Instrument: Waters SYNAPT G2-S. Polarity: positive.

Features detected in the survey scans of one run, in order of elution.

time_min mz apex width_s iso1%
1.85 182.045 1.9e3 28 -
1.85 319.068 1.8e3 17 -
1.85 124.076 1.8e3 20 -
1.93 381.079 6.1e3 21 -
1.93 213.123 5.6e3 29 -
1.93 170.081 5.5e3 17 -
1.93 362.155 4.5e3 17 -
1.93 218.081 4.2e3 41 -
1.93 183.065 3.3e3 50 -
1.93 274.092 3.1e3 33 -
1.93 159.029 2.9e3 34 -
1.93 222.076 2.8e3 42 -
1.93 140.071 2.5e3 25 -
1.93 301.119 2.2e3 26 -
1.93 226.070 1.7e3 21 -
1.93 308.152 1.6e3 17 -
1.93 200.092 1.1e3 20 -
1.99 172.097 6.5e3 16 -
1.99 269.111 6.4e3 21 -
1.99 116.071 6.4e3 46 -
1.99 224.128 5.6e3 17 -
1.99 237.075 4.9e3 46 -
1.99 267.133 4.2e3 21 -
1.99 277.117 4.2e3 12 -
1.99 250.109 4.1e3 26 -
1.99 238.071 3.5e3 25 -
1.99 155.071 3.4e3 38 -
1.99 176.071 3.2e3 17 -
1.99 222.113 2.7e3 21 -
1.99 178.086 2.6e3 29 -
1.99 259.077 2.5e3 29 -
1.99 122.026 2.3e3 37 -
1.99 234.077 2.3e3 50 -
1.99 199.096 2.2e3 50 -
1.99 191.082 2.2e3 29 -
1.99 241.069 2.1e3 29 -
1.99 283.075 2.1e3 21 -
1.99 210.076 1.6e3 41 -
2.05 326.132 5.9e3 21 -
2.05 190.086 5.7e3 16 -
2.05 194.081 5.6e3 24 -
2.05 163.040 5.5e3 16 -
2.05 165.091 5.4e3 45 -
2.05 160.076 5.4e3 33 -
2.05 196.096 5.0e3 58 -
2.05 341.122 4.8e3 33 -
2.05 197.093 4.5e3 24 -
2.05 255.084 4.4e3 24 -
2.05 211.108 4.4e3 16 -
2.05 225.074 4.2e3 46 -
2.05 252.086 3.6e3 36 -
2.05 111.044 3.4e3 34 -
2.05 164.037 3.2e3 26 -
2.05 183.113 3.1e3 29 -
2.05 339.070 2.9e3 21 -
2.05 120.045 2.7e3 38 -
2.05 304.120 2.1e3 53 -
2.05 266.103 2.0e3 29 -
2.05 231.134 1.9e3 34 -
2.05 141.019 1.7e3 50 -
2.13 339.091 5.8e3 43 -
2.13 269.150 5.6e3 29 -
2.13 210.112 5.5e3 34 -
2.13 423.219 5.4e3 16 -
2.13 327.141 5.0e3 17 -
2.13 289.125 4.9e3 26 -
2.13 151.076 4.8e3 41 -
2.13 208.097 4.6e3 33 -
2.13 138.092 3.8e3 34 -
2.13 371.095 3.8e3 29 -
2.13 236.092 3.6e3 34 -
2.13 403.157 3.5e3 29 -
2.13 213.111 3.3e3 21 -
2.13 215.089 3.2e3 16 -
2.13 240.086 2.1e3 37 -
2.13 234.112 1.7e3 16 -
2.13 369.116 1.6e3 34 -
2.19 193.050 5.4e3 21 -
2.19 439.157 4.9e3 29 -
2.19 391.157 4.7e3 34 -
2.19 133.086 3.6e3 29 -
2.19 211.095 3.4e3 50 -
2.19 347.131 2.7e3 26 -
2.19 278.103 2.5e3 21 -
2.28 215.125 6.5e3 29 -
2.28 119.050 6.3e3 22 -
2.28 372.226 6.3e3 22 -
2.28 283.115 5.4e3 29 -
2.28 311.169 5.4e3 12 -
2.28 453.209 5.4e3 26 -
2.28 119.086 5.3e3 34 -
2.28 199.022 5.1e3 55 -
2.28 417.173 4.9e3 29 -
2.28 472.275 4.7e3 17 -
2.28 225.123 4.6e3 43 -
2.28 325.126 4.0e3 38 -
2.28 342.189 3.8e3 26 -
2.28 209.116 3.8e3 34 -
2.28 355.100 3.6e3 13 -
2.28 223.133 3.6e3 21 -
